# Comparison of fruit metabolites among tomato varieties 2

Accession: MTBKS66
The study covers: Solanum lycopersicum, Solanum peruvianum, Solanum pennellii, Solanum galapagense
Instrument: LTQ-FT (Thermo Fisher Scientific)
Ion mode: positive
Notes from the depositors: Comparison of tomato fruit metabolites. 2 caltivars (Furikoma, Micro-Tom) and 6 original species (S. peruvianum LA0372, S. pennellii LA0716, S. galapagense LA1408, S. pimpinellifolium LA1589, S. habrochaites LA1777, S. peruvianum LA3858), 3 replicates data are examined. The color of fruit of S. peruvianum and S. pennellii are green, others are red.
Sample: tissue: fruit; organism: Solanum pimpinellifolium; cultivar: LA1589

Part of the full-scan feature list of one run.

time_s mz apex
2613 610.296 1.1e4
2613 937.615 9.6e3
2613 758.601 6.5e3
2613 378.021 5.3e3
2615 613.473 4.3e4
2615 937.565 1.9e4
2615 488.773 1.7e4
2615 818.415 1.4e4
2615 956.564 1.1e4
2616 613.494 1.6e4
2616 235.185 6.5e3
2618 903.504 2.8e4
2618 975.548 1.0e4
2618 698.488 8.7e3
2618 378.049 8.0e3
2620 744.555 1.0e4
2622 376.023 6.0e3
2624 381.036 2.1e4
2624 811.606 1.3e4
2624 613.503 7.1e3
2624 376.050 7.0e3
2626 236.184 8.6e4
2626 833.521 1.1e4
2626 609.241 8.3e3
2628 776.523 1.1e4
2630 381.036 2.6e4
2630 266.233 2.2e4
2630 1119.690 6.4e3
2632 818.916 9.7e3
2636 782.570 8.2e3
2636 611.277 5.6e3
2637 707.438 1.2e4
2639 985.576 1.8e4
2639 1132.742 1.1e4
2639 1101.663 6.6e3
2641 808.573 2.6e4
2641 802.489 1.8e4
2641 540.604 1.4e4
2641 377.047 7.6e3
2643 309.998 2.4e4
2645 810.436 9.4e3
2647 249.206 2.0e4
2647 484.416 1.4e4
2647 758.600 6.7e3
2649 834.589 1.4e4
2649 760.515 8.8e3
2651 327.272 1.3e4
2651 853.495 1.1e4
2651 376.051 7.1e3
2653 931.602 1.6e4
2653 470.358 1.4e4
2653 541.616 1.2e4
2653 380.042 9.5e3
2653 811.400 9.2e3
2653 378.020 6.2e3
2655 883.510 1.2e4
2655 835.594 1.2e4
2655 236.178 5.5e3
2657 702.509 2.0e4
2658 381.036 2.5e4
2658 540.604 1.5e4
2658 1253.537 8.7e3
2658 239.212 8.0e3
2660 932.604 1.0e4
2660 311.995 8.3e3
2664 1101.658 9.2e3
2666 818.416 1.0e4
2666 858.560 9.8e3
2666 610.214 7.1e3
2671 469.348 8.1e3
2673 325.322 1.9e4
2673 874.555 1.7e4
2673 857.528 1.2e4
2673 707.438 1.2e4
2673 1120.735 1.2e4
2673 810.937 8.7e3
2675 381.036 2.9e4
2677 284.295 2.0e4
2677 1139.615 9.4e3
2677 703.514 7.4e3
2679 309.998 2.1e4
2679 266.233 2.0e4
2679 760.486 1.3e4
2679 810.384 1.2e4
2679 609.240 6.0e3
2679 379.027 5.6e3
2679 376.022 4.8e3
2680 671.467 1.3e4
2680 198.185 7.7e3
2680 609.310 7.1e3
2680 523.367 5.5e3
2682 326.325 9.8e3
2682 876.608 9.2e3
2684 284.295 2.3e4
2686 540.621 1.1e4
2687 325.322 4.7e4
2687 309.998 2.3e4
2687 698.486 1.4e4
2687 1140.619 5.3e3
2689 810.604 2.0e4
2689 382.030 1.9e4
2689 957.617 1.6e4
2689 1103.707 1.4e4
2689 380.041 8.4e3
2689 325.317 7.0e3
2691 522.348 4.4e4
2691 522.364 2.1e4
2691 470.358 1.3e4
2691 469.348 5.9e3
2692 381.036 2.5e4
2692 284.295 2.3e4
2694 266.233 2.0e4
2696 758.554 2.1e4
2696 802.489 1.6e4
2696 524.362 9.8e3
2698 812.422 1.1e4
2698 810.883 9.1e3
2698 1131.637 7.3e3
2699 1253.532 1.0e4
2699 609.239 7.3e3
2699 1119.694 5.9e3
2699 236.178 5.4e3
2701 308.001 2.1e4
2701 279.159 1.8e4
2701 541.616 1.2e4
2701 844.535 1.1e4
2703 860.532 2.4e4
2703 810.449 6.3e3
2704 848.570 8.3e3
2704 810.938 8.1e3
2706 381.036 2.4e4
2706 541.274 6.8e3
2708 1004.621 2.2e4
2708 249.206 1.7e4
2710 969.584 3.9e4
2710 869.492 1.3e4
2711 810.436 1.2e4
2713 381.036 2.7e4
2715 541.283 3.0e4
2715 279.159 2.7e4
2715 308.001 2.6e4
2715 266.233 2.1e4
2715 1495.781 1.6e4
2715 540.604 1.3e4
2715 469.348 6.7e3
2717 758.599 6.0e3
2719 545.946 9.5e3
2719 1254.543 7.8e3
2721 540.594 5.5e3
2723 310.311 3.0e4
2724 818.916 1.0e4
2726 1120.734 1.2e4
2726 811.607 7.5e3
2726 609.240 6.5e3
2726 236.177 5.7e3
2728 876.572 3.6e4
2728 553.263 8.0e3
2728 310.307 7.5e3
2730 634.455 1.7e4
2730 957.618 1.4e4
2730 810.383 1.1e4
2730 541.617 1.0e4
2730 609.311 6.4e3
2731 309.998 2.1e4
2731 540.604 1.3e4
2735 382.030 1.9e4
2735 1124.646 1.2e4
2735 1118.685 6.8e3
2737 236.184 9.2e4
2737 860.532 1.3e4
2737 860.577 1.3e4
2739 379.039 9.1e4
2739 308.001 3.0e4
2739 590.428 2.4e4
2739 736.495 1.3e4
2739 378.020 7.7e3
2744 309.998 2.2e4
2745 1140.617 9.0e3
2745 377.046 6.9e3
2747 249.206 1.6e4
2747 540.932 5.3e3
2749 1495.779 1.2e4
2749 310.314 9.1e3
2750 235.175 8.0e3
2750 469.348 7.6e3
2750 380.042 7.5e3
2750 611.278 7.2e3
2754 381.036 2.4e4
2755 546.401 3.2e4
2755 376.023 6.2e3
2757 345.282 8.5e3
2757 1101.662 7.7e3
2757 610.244 5.4e3
2760 327.272 1.4e4
2760 379.043 8.6e3
2762 236.184 9.2e4
2762 541.617 1.1e4
2762 1254.539 1.1e4
2762 540.621 9.3e3
2762 541.275 7.5e3
